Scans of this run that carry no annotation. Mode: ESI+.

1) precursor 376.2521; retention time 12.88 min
209.1292 43
210.1264 8
218.1274 10
219.1204 8
275.1793 14
292.2001 82
293.1912 75
294.1853 14
302.1859 100
303.1896 23
358.2484 14

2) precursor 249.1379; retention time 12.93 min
79.0571 8
83.0485 39
84.0547 5
91.0517 5
95.0132 100
95.0580 5
96.0182 7
105.0746 10
109.0768 5
111.0423 6
121.1009 6
147.0836 18

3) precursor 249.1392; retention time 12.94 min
81.0716 7
83.0485 35
91.0531 5
95.0135 100
96.0183 7
97.0669 4
119.0905 5
121.1047 8
147.0789 20

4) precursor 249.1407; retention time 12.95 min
79.0529 9
83.0482 30
91.0565 5
93.0689 5
95.0128 100
96.0146 6
97.0644 5
119.0855 8
121.1026 11
147.0807 20

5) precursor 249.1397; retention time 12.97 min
79.0538 5
83.0484 36
95.0127 100
96.0168 6
119.0849 7
121.1007 7
129.0686 4
147.0814 20

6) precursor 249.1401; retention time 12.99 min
83.0491 38
95.0127 100
96.0164 6
119.0851 6
121.1012 7
129.0704 6
147.0797 23

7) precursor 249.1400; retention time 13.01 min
81.0696 4
83.0487 38
95.0130 100
96.0160 6
105.0695 4
119.0857 9
121.1016 8
129.0683 5
147.0795 24

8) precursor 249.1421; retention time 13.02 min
79.0534 6
81.0692 5
83.0487 44
95.0130 100
96.0159 4
119.0840 9
121.1011 7
147.0802 26
151.0711 4

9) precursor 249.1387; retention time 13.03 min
83.0499 29
93.0697 4
95.0130 100
96.0162 7
119.0865 7
121.1029 4
129.0701 8
147.0790 20
151.0746 4

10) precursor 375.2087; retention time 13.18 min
67.0513 30
83.0504 33
161.0953 39
188.1793 29
201.1257 53
209.1297 30
292.1932 60
293.1827 100
302.1870 96
315.1963 28
358.2506 32

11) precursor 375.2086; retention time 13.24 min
67.0532 20
83.0488 66
95.0498 100
95.0853 9
96.0524 10
113.0958 10
173.1304 10
175.1478 10
191.1403 21
201.1264 66
233.1576 9
269.1906 11
297.1903 13
315.1946 31

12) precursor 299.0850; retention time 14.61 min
69.0901 30
105.0699 28
145.1018 44
256.0660 86
284.0665 100

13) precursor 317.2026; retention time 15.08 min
81.0718 9
91.0518 5
93.0676 11
121.0644 45
135.0791 100
136.0859 8
147.0775 7
149.0905 7
159.0807 6
161.1000 6
163.1580 5
173.0970 12
175.1119 5
299.1917 5

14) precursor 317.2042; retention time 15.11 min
81.0690 10
93.0704 7
95.0849 8
107.0852 12
121.0633 46
122.0702 7
135.0799 100
136.0851 10
147.0785 6
159.0820 7
161.0943 7
163.1455 7
173.0932 8
175.1111 12

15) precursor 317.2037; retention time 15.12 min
81.0696 5
91.0537 8
93.0693 10
95.0854 5
107.0837 12
121.0631 61
121.0984 7
122.0664 5
135.0798 100
136.0809 16
159.0797 18
161.0978 13
163.1458 10
175.1109 13

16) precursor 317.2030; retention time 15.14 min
91.0532 5
93.0690 14
95.0851 7
107.0837 9
121.0643 52
135.0808 100
136.0824 10
149.1024 5
159.0827 12
161.0945 8
163.1440 6
175.1112 5
189.1246 8
201.1229 6

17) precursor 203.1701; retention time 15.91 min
67.0531 10
79.0534 18
81.0706 22
91.0533 41
93.0701 28
95.0874 21
105.0700 100
109.0994 23
119.0842 46
121.1003 15
133.0995 32
145.0989 12
147.1159 54
161.1349 11

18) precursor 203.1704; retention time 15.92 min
67.0546 21
79.0537 20
81.0693 27
91.0544 39
93.0706 25
95.0862 26
105.0702 100
106.0745 15
107.0872 16
109.1008 25
119.0858 51
133.0991 39
147.1168 43
161.1310 16

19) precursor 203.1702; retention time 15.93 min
67.0544 19
79.0543 15
81.0701 28
91.0540 47
93.0707 18
95.0856 21
105.0702 100
107.0847 20
109.0996 21
119.0853 58
133.1011 37
145.1002 15
147.1167 50
161.1309 20

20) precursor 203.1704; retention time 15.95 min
67.0538 25
69.0705 13
79.0531 17
81.0700 28
91.0544 42
93.0707 21
95.0862 31
105.0702 100
107.0852 19
109.1012 18
119.0855 47
133.1008 48
147.1168 50
161.1335 13

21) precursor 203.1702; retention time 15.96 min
67.0537 20
79.0536 17
81.0697 36
91.0540 54
93.0688 22
95.0853 31
105.0698 100
107.0849 19
109.1019 15
119.0849 63
131.0839 13
133.1008 46
147.1167 61
161.1311 18

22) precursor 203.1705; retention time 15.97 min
67.0541 20
79.0535 23
81.0695 26
91.0549 45
93.0702 25
95.0854 20
105.0696 100
107.0849 19
109.0999 17
119.0854 61
121.0999 12
133.1008 46
147.1167 50
161.1306 15

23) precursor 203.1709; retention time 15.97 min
67.0541 14
69.0697 11
79.0545 16
81.0694 25
91.0542 37
93.0698 16
95.0856 21
105.0698 100
107.0856 17
109.1011 17
119.0863 43
131.0848 9
133.1006 36
147.1160 53

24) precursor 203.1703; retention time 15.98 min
67.0543 19
79.0538 19
81.0702 29
91.0538 47
93.0699 24
95.0856 26
105.0696 100
107.0850 22
109.1015 18
119.0843 56
121.1021 12
133.1007 40
147.1162 55
161.1316 18

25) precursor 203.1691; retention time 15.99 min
67.0534 17
69.0712 10
79.0543 14
81.0695 18
91.0547 41
93.0701 20
95.0850 28
105.0699 100
107.0849 14
109.1002 17
119.0859 48
121.1012 12
133.1006 34
147.1172 48

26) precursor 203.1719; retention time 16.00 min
67.0539 19
79.0539 18
81.0698 29
91.0536 50
93.0695 22
95.0853 32
105.0698 100
107.0854 21
109.1003 22
119.0857 44
133.1013 39
145.1004 13
147.1172 51
161.1307 14

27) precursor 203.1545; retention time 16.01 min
67.0532 17
69.0693 14
79.0540 17
81.0693 26
91.0556 38
93.0696 22
95.0856 30
105.0704 100
107.0850 18
109.1011 14
119.0844 51
133.1013 41
147.1168 55
161.1310 20

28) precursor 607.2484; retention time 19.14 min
580.2457 5
607.2513 100

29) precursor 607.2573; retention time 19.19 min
587.4619 3
607.2551 100

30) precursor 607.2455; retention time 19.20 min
547.2303 100

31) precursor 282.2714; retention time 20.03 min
69.0693 100
71.0854 26
81.0717 19
83.0846 91
85.1013 24
93.0713 24
95.0841 58
97.0666 25
97.1023 39
100.0770 33
107.0853 19
114.0931 20
121.1022 28
135.1156 25

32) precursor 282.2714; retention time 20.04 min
69.0692 85
71.0862 33
81.0692 41
83.0853 100
86.0587 22
93.0687 26
95.0847 37
97.0643 29
97.1019 72
100.0782 22
109.1001 21
111.0817 22
114.0907 22
121.1005 24

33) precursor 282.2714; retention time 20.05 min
69.0698 100
71.0842 20
81.0683 27
83.0852 75
95.0851 21
97.0633 21
97.1014 65
100.0748 30
107.0848 16
109.1022 19
111.1140 20
114.0921 32
121.1000 33
135.1151 30

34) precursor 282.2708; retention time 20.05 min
67.0529 23
69.0694 100
71.0836 41
81.0690 44
83.0850 93
93.0685 36
95.0856 31
97.0647 31
97.1011 79
100.0758 41
107.0843 30
114.0905 39
125.0945 23
135.1154 22

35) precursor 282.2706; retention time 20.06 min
69.0695 91
71.0862 21
81.0682 23
83.0847 100
93.0691 20
95.0868 41
97.0657 29
97.1009 54
100.0755 23
107.0855 20
109.0986 25
111.1148 29
114.0939 21
121.1028 22

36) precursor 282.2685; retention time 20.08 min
67.0545 21
69.0679 100
71.0845 22
79.0527 23
81.0696 38
83.0849 92
93.0698 26
95.0839 41
97.1006 61
100.0750 29
107.0868 22
109.0982 21
111.1182 26
114.0903 29

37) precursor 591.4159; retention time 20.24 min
411.3593 100
411.4601 11
412.3708 26
413.3471 6
429.3729 8
430.3771 8

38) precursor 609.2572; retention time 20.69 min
532.2226 21
559.2408 26
591.2625 100
592.2603 33

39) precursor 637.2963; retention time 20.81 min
337.0245 7
393.0856 7
525.1707 15
525.2416 12
526.1824 4
581.2395 90
582.2484 28
583.2431 6
637.2999 100

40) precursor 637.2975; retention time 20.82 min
337.0304 4
393.0885 8
525.1830 7
525.2307 7
581.2382 76
582.2432 25
583.2618 8
637.3051 100

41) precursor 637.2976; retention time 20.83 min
393.1003 4
525.1738 7
526.2203 4
581.2427 100
582.2459 37
583.2452 6

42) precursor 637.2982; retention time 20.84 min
393.0834 7
525.1823 13
581.2365 78
582.2415 28
583.2563 4
583.3109 4
637.3054 100

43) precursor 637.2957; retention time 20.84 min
393.0739 4
525.1776 9
526.1700 5
581.2406 72
582.2521 28
583.2495 4
583.4006 3
637.3024 100

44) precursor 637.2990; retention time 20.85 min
525.1864 10
526.1687 4
581.2413 94
582.2461 24
583.2335 4
637.3007 100

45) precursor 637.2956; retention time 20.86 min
147.1128 4
393.0851 6
525.1974 9
581.2394 86
582.2411 25
583.2535 5
637.3031 100

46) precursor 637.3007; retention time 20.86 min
337.0138 3
393.0355 3
393.0845 8
525.1811 6
581.2414 69
582.2375 20
583.2416 4
637.3030 100

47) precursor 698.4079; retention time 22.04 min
191.1430 100
192.1454 15
452.2118 6
508.2899 5
642.3370 7
643.3579 6
698.4089 12

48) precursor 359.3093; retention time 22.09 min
67.0544 31
69.0696 24
71.0851 100
81.0699 55
83.0848 45
85.1005 89
95.0869 88
97.1009 35
99.1166 18
109.1014 57
123.1177 18
137.1304 24
267.2631 25
341.3016 19

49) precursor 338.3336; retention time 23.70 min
69.0689 89
71.0858 36
81.0683 51
83.0852 87
85.1020 32
95.0865 72
97.0637 39
97.1008 100
100.0742 35
111.0804 30
111.1188 44
114.0913 46
135.1132 39
149.1304 29

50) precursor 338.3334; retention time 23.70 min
69.0696 58
71.0845 33
81.0686 39
83.0850 100
85.1013 36
86.0594 20
95.0858 40
97.1014 77
100.0751 41
111.0792 30
111.1173 32
114.0908 38
121.1039 26
135.1166 28

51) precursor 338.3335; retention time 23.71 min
69.0702 71
71.0846 43
81.0691 43
83.0856 100
85.1012 38
95.0856 56
97.0642 26
97.1012 71
100.0773 35
109.1006 26
111.1159 43
114.0910 48
121.0999 25
135.1167 30

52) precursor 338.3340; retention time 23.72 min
69.0692 71
71.0846 36
81.0697 34
83.0851 100
95.0859 54
97.0643 27
97.1011 73
100.0751 40
109.1006 33
111.0790 29
111.1163 38
114.0901 33
121.1006 36
135.1151 35

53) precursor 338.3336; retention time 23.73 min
69.0698 60
71.0854 37
81.0695 40
83.0847 100
95.0851 44
97.0647 27
97.1009 80
100.0759 34
109.0997 26
111.0805 23
111.1161 40
114.0918 38
121.1005 29
135.1172 23

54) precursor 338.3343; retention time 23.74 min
69.0691 92
71.0848 48
81.0691 47
83.0849 100
85.1001 34
95.0854 60
97.0639 35
97.1001 85
100.0757 40
109.1011 31
111.1171 42
114.0912 46
121.1008 33
135.1158 35

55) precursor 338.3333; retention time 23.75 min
69.0695 79
71.0847 49
81.0694 48
83.0851 100
85.1007 29
95.0853 47
97.1007 87
100.0755 42
109.1006 29
111.0800 31
111.1160 35
114.0911 34
121.1005 36
135.1161 30

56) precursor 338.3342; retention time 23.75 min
69.0691 86
71.0849 38
81.0689 40
83.0848 100
95.0847 49
97.0647 25
97.1010 82
100.0767 33
109.1012 27
111.0799 27
111.1168 39
114.0915 36
121.1005 26
135.1161 31

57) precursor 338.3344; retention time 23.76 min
69.0695 73
71.0848 44
81.0696 43
83.0851 100
85.1007 27
95.0856 44
97.0654 33
97.1015 86
100.0766 28
109.1019 25
111.0802 29
111.1156 28
114.0910 40
121.1002 24

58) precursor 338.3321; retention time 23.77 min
69.0697 71
71.0851 27
81.0702 30
83.0848 100
95.0861 39
97.0634 30
97.1011 78
100.0766 33
109.1015 24
111.0802 22
111.1163 23
114.0908 38
121.1023 26
135.1164 29

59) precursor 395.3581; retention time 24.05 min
71.0870 15
81.0721 19
97.1116 16
107.0798 15
123.1166 20
131.0870 25
145.1024 40
147.1223 13
159.1222 43
161.1264 16
173.1350 12
376.2587 100
377.2610 63

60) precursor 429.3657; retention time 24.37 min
71.0850 34
81.0696 90
95.0831 66
109.1026 53
123.1151 43
135.1154 33
175.1276 39
187.1438 32
247.1965 30
371.2921 33
393.3405 49
411.3628 100
411.4210 69
412.3574 40

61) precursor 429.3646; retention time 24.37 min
81.0713 6
85.1025 7
95.0855 7
109.1024 8
111.1119 7
135.1161 7
137.1388 5
145.1007 4
149.1301 5
173.1248 5
175.1138 8
393.3468 9
411.3567 14
429.3708 100

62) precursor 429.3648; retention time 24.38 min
69.0696 4
71.0849 6
81.0690 6
85.0995 4
109.1029 6
111.1137 5
133.0971 5
163.1064 4
175.1101 10
328.3106 4
393.3531 8
411.3682 7
412.3651 4
429.3705 100

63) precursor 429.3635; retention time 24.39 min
69.0685 5
81.0685 11
85.1012 6
95.0844 10
111.1157 9
149.1429 7
159.1160 6
175.1082 7
187.1478 5
271.2039 7
367.3493 6
393.3460 9
411.3798 7
429.3690 100

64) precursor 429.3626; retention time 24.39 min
79.0502 34
81.0699 83
83.0847 37
95.0854 71
109.1040 60
123.1133 45
133.1279 37
135.1187 46
161.1054 50
175.1134 85
215.1456 37
331.2906 47
393.3379 56
411.3637 100

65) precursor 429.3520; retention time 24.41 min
69.0673 57
71.0830 58
81.0681 79
95.0857 100
97.0980 34
109.0986 64
111.1106 35
151.1242 33
171.1496 33
175.1110 55
215.1714 34
393.3411 78
411.3557 67
412.3607 46

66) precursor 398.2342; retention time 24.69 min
228.0364 100

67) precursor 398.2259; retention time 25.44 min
398.2387 100

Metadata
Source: Eremophila demissa
Acquired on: micrOTOF-Q II
Setting: eremean
Material: leaf extract
Phylogenetic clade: h10
Title: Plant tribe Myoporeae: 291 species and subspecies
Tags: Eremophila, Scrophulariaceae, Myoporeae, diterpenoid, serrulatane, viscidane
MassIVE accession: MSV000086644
